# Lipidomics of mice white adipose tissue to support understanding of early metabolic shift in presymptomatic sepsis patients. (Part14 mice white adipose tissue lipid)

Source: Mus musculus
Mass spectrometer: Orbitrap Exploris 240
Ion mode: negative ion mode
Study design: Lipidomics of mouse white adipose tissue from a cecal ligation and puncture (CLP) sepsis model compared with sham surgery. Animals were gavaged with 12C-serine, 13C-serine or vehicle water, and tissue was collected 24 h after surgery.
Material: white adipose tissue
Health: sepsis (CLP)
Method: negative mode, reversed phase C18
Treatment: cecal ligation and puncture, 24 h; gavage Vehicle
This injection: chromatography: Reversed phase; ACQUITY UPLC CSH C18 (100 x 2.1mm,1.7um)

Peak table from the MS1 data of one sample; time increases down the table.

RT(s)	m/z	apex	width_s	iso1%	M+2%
471	874.482	1.9e5	8	47	-
473	810.567	1.9e5	9	48	-
473	773.531	1.7e5	19	-	-
473	271.921	1.6e5	33	-	-
473	215.868	3.7e5	20	-	-
473	221.842	3.5e5	18	-	-
473	207.837	3.4e5	18	-	-
473	205.840	3.4e5	18	-	-
473	217.866	2.7e5	20	-	-
473	229.921	2.2e5	20	-	-
473	261.892	2.1e5	20	-	-
473	504.135	1.6e5	19	46	-
473	231.917	1.5e5	19	-	-
474	219.845	5.6e5	18	-	-
474	580.494	4.7e5	8	41	-
474	648.481	2.0e5	6	41	-
475	734.511	2.6e5	5	-	-
475	782.495	2.1e5	8	49	-
476	854.590	6.3e5	10	49	-
476	812.581	4.0e5	8	53	-
477	768.554	2.5e5	9	54	-
477	556.494	2.1e5	6	-	-
477	735.514	1.8e5	5	-	-
477	814.500	1.6e5	8	52	-
477	1037.086	2.2e5	13	-	-
477	1068.067	1.5e5	4	58	92
478	836.581	8.0e5	8	43	17
478	1092.103	4.4e5	7	62	-
478	1090.105	3.4e5	13	95	-
479	1047.115	3.7e5	12	-	-
479	793.534	2.9e5	10	-	-
479	1063.229	1.5e5	8	-	-
479	1019.221	1.1e6	10	94	-
479	968.223	9.7e5	10	96	85
479	946.202	5.5e5	10	-	-
479	939.538	2.8e5	8	-	-
479	934.524	2.5e5	11	-	-
479	899.566	2.4e5	13	64	-
479	729.177	1.9e5	12	-	-
479	1071.180	1.7e5	4	-	-
479	1119.138	1.6e5	5	-	-
480	976.232	1.9e5	8	-	-
480	1061.475	1.8e5	10	-	-
480	1100.133	8.6e5	12	-	-
480	1026.195	6.9e5	10	46	15
480	1102.131	6.8e5	11	72	39
480	792.528	5.9e5	9	-	-
480	389.093	5.1e5	8	29	-
480	953.131	4.5e5	10	89	63
480	951.106	4.3e5	7	87	-
480	1000.505	4.1e5	11	66	31
480	1065.207	3.9e5	8	-	-
480	299.044	3.0e5	8	-	-
480	698.504	2.5e5	7	-	-
480	981.228	2.3e5	9	45	-
480	995.199	2.2e5	8	69	-
480	995.125	2.2e5	8	86	103
480	1068.492	2.1e5	10	-	-
481	1064.206	2.7e5	12	-	-
481	916.540	2.3e5	10	-	-
481	1007.537	2.3e5	8	-	-
481	994.202	1.8e5	7	-	-
482	938.534	3.8e5	11	-	-
482	1006.153	3.5e5	6	69	-
482	1005.153	3.3e5	8	-	-
482	860.518	2.8e5	7	-	-
482	1062.476	2.4e5	10	-	-
482	952.333	2.1e5	8	87	-
482	945.202	1.0e6	11	-	-
482	225.025	9.7e5	8	-	-
482	977.230	8.0e5	10	90	77
482	1048.162	7.7e5	11	-	-
482	203.087	6.7e5	13	-	-
482	298.047	5.6e5	8	-	-
482	316.075	5.4e5	8	-	-
482	1039.129	5.2e5	11	-	-
482	670.121	3.8e5	6	51	-
482	828.535	3.5e5	11	45	-
482	947.197	3.5e5	6	-	-
482	1094.099	2.2e5	12	-	-
482	973.220	1.7e5	8	-	-
483	932.518	1.2e6	10	55	-
483	224.027	1.1e6	9	-	-
483	507.121	7.0e5	8	41	36
483	579.070	5.1e5	8	54	49
483	854.523	3.4e5	10	47	-
483	203.074	2.6e5	12	-	-
483	993.486	2.4e5	10	62	-
483	317.072	2.2e5	11	-	-
484	1101.134	7.2e5	12	-	-
484	980.229	4.2e5	10	-	-
484	1066.205	2.7e5	8	85	-
484	953.112	2.6e5	5	-	-
484	890.507	2.6e5	9	52	-
484	1008.150	1.6e5	7	53	-
484	1046.116	9.0e5	13	-	-
484	1056.147	5.8e5	10	42	-
484	669.119	4.8e5	8	-	-
484	741.160	4.2e5	8	73	-
484	1038.130	3.4e5	13	-	-
484	201.071	1.8e5	16	-	-
484	993.200	1.6e5	10	-	-
484	750.521	1.5e5	10	-	-
485	1049.161	6.6e5	10	-	-
485	841.579	3.7e5	9	35	-
485	794.531	3.2e5	10	-	-
485	832.511	2.8e5	9	52	-
485	886.522	2.5e5	9	-	-
485	866.594	2.2e5	9	-	-
485	1142.180	1.7e5	14	99	-
486	737.553	6.6e5	9	34	-
486	976.132	2.3e5	10	64	65
486	849.550	1.6e5	7	-	-
486	917.542	1.6e5	9	-	-
486	894.481	1.5e5	7	-	-
486	937.181	2.5e5	8	-	-
486	927.559	2.1e5	6	-	-
486	911.567	1.9e5	8	-	-
487	840.574	6.1e5	10	-	-
487	865.592	4.0e5	8	-	-
487	655.087	1.8e5	7	-	-
488	948.183	6.9e5	8	-	-
488	796.598	4.0e5	7	-	-
488	653.087	4.0e5	7	-	-
488	814.557	3.8e5	10	-	-
488	1144.179	1.6e5	11	-	-
488	869.165	9.9e5	8	71	91
488	903.153	3.1e5	7	75	70
488	922.076	2.4e5	8	76	79
488	874.161	2.2e5	6	-	-
488	859.185	1.5e5	6	64	-
488	803.197	1.5e5	27	-	-
489	671.099	3.7e5	6	46	-
489	988.503	2.5e5	10	-	-
489	995.541	1.8e5	10	47	-
489	861.183	1.7e5	6	-	-
489	599.509	1.7e5	10	-	-
490	932.105	8.9e5	7	79	62
490	947.181	8.8e5	9	-	-
490	949.180	6.2e5	8	55	-
490	793.140	5.8e5	8	45	-
490	896.187	2.8e5	7	79	69
490	654.088	2.2e5	8	-	-
490	842.522	1.9e5	8	61	37
490	820.172	1.6e5	8	-	-
490	858.547	1.1e6	10	-	-
490	646.481	3.4e5	9	46	-
490	815.561	2.1e5	8	-	-
490	981.486	1.6e5	10	-	-
491	920.517	6.3e5	9	48	-
491	780.531	3.8e5	10	41	36
491	878.551	2.3e5	7	51	-
491	926.535	2.3e5	6	-	-
491	807.549	2.3e5	6	-	-
492	879.193	4.8e5	8	89	-
492	598.505	4.4e5	8	-	-
492	1146.097	1.9e5	9	101	-
492	640.277	1.5e5	8	-	-
492	859.549	5.0e5	11	-	-
492	958.535	2.2e5	16	53	-
492	1055.045	1.7e5	6	-	-
492	629.384	1.6e5	6	63	-
493	881.192	4.3e5	8	42	-
493	638.281	3.0e5	7	-	-
493	570.086	2.3e5	8	-	-
493	666.492	2.3e5	8	38	-
493	1056.045	2.1e5	5	80	50
493	557.423	1.6e5	7	-	-
494	1492.076	3.1e5	7	85	-
494	491.359	2.4e5	12	-	-
494	445.084	2.0e5	9	42	-
494	1145.093	1.7e5	7	-	-
495	896.562	3.6e5	18	60	-
495	860.494	1.7e5	10	-	-
495	595.099	3.1e5	8	62	50
495	628.251	2.5e5	10	37	92
495	804.470	2.1e5	9	-	-
495	877.122	1.6e5	13	86	72
496	876.470	1.1e6	10	53	16
496	636.278	5.5e5	7	26	-
496	786.527	4.1e5	11	-	-
496	1494.027	3.2e5	6	86	40
496	908.487	2.7e5	8	51	-
496	757.191	2.4e5	7	59	52
496	1085.127	2.3e5	8	101	91
496	844.477	2.2e5	11	69	22
496	1005.426	1.9e5	10	-	-
497	882.487	3.9e5	10	50	24
497	830.475	2.2e5	8	76	-
497	944.457	4.9e5	9	57	17
497	657.382	2.9e5	7	39	38
497	1006.427	2.6e5	9	43	-
498	636.482	9.1e5	7	44	9
498	558.465	3.8e5	7	35	41
498	891.436	2.6e5	9	-	-
498	892.442	2.4e5	9	55	30
498	787.530	2.1e5	10	-	-
498	1012.445	1.6e5	9	50	-
499	568.495	1.2e6	8	38	10
499	937.181	9.3e5	7	82	76
